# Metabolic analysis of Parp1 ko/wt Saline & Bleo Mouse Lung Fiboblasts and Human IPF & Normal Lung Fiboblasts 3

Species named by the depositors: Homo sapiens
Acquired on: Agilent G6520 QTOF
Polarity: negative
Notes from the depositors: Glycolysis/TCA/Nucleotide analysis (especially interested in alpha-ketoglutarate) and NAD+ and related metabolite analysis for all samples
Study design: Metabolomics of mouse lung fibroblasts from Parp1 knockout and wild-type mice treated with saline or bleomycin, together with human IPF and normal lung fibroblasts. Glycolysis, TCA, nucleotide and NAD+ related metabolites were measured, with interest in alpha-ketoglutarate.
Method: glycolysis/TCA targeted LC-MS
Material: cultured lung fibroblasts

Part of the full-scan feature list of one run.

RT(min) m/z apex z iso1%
27.69 329.924 4.7e2 - -
27.71 364.887 9.5e2 - -
27.71 968.994 4.9e2 - -
27.71 1080.000 4.7e2 - -
27.73 253.217 8.8e2 - -
27.73 209.068 7.3e2 - -
27.74 1034.999 6.4e2 - -
27.76 313.906 4.8e2 - -
27.77 249.973 4.7e2 - -
27.79 332.912 7.8e2 - -
27.79 130.086 6.9e2 - -
27.79 219.843 5.8e2 - -
27.79 195.031 5.1e2 - -
27.79 152.933 4.8e2 - -
27.79 211.059 4.7e2 - -
27.81 248.042 1.1e3 - -
27.81 292.890 7.7e2 - -
27.81 339.030 6.0e2 - -
27.82 121.030 1.1e3 - -
27.82 969.007 5.0e2 - -
27.82 380.983 4.6e2 - -
27.86 284.268 1.1e3 - -
27.86 177.041 7.0e2 - -
27.86 728.997 7.0e2 - -
27.86 211.065 5.2e2 - -
27.87 310.901 5.9e2 - -
27.87 312.169 5.0e2 - -
27.87 1177.238 4.6e2 - -
27.89 255.819 8.5e2 - -
27.89 263.056 7.5e2 - -
27.89 259.921 5.1e2 - -
27.89 309.173 5.1e2 - -
27.91 257.925 6.3e2 - -
27.91 260.917 5.3e2 - -
27.91 635.356 4.8e2 - -
27.92 287.913 5.4e2 - -
27.94 279.233 5.6e2 - -
27.94 186.975 5.0e2 - -
27.94 489.282 4.7e2 - -
27.94 335.901 4.6e2 - -
27.96 294.179 5.7e2 - -
27.96 882.025 5.6e2 - -
27.96 285.046 4.7e2 - -
27.97 199.170 7.4e2 - -
27.97 212.926 5.6e2 - -
27.99 351.218 8.9e2 - -
27.99 263.054 7.2e2 - -
27.99 129.092 5.8e2 - -
27.99 236.176 5.5e2 - -
28.01 136.890 6.3e2 - -
28.01 176.985 6.3e2 - -
28.01 311.906 6.2e2 - -
28.01 1063.019 5.6e2 - -
28.01 433.288 4.8e2 - -
28.04 209.065 6.7e2 - -
28.06 325.018 8.9e2 - -
28.06 327.012 5.0e2 - -
28.07 155.945 7.8e2 - -
28.07 223.019 7.3e2 - -
28.07 250.978 6.0e2 - -
28.09 171.137 1.1e3 - -
28.09 1034.988 8.2e2 - -
28.09 435.084 7.3e2 - -
28.09 909.055 5.2e2 - -
28.09 884.002 5.1e2 - -
28.09 989.008 5.0e2 - -
28.12 856.981 6.9e2 - -
28.14 470.252 5.5e2 - -
28.16 364.891 5.5e2 - -
28.19 248.045 7.7e2 - -
28.19 223.023 5.3e2 - -
28.19 345.089 5.0e2 - -
28.21 211.931 7.0e2 - -
28.22 314.908 6.4e2 - -
28.22 297.242 6.2e2 - -
28.22 331.918 5.5e2 - -
28.22 603.953 4.9e2 - -
28.24 284.265 8.9e2 - -
28.24 257.817 6.0e2 - -
28.26 176.988 7.2e2 - -
28.27 121.033 8.4e2 - -
28.27 305.018 7.9e2 - -
28.27 152.934 5.5e2 - -
28.29 287.911 6.8e2 - -
28.29 1040.320 5.8e2 - -
28.29 339.030 5.7e2 - -
28.29 1010.021 4.6e2 - -
28.31 112.984 5.7e2 - -
28.31 725.528 5.5e2 - -
28.31 259.915 5.4e2 - -
28.32 263.052 9.1e2 - -
28.32 257.238 6.5e2 - -
28.32 136.893 5.4e2 - -
28.32 661.370 5.1e2 - -
28.32 150.936 5.1e2 - -
28.34 729.000 6.0e2 - -
28.34 176.985 5.7e2 - -
28.35 233.924 1.1e3 - -
28.35 1007.996 7.5e2 - -
28.35 417.069 7.0e2 - -
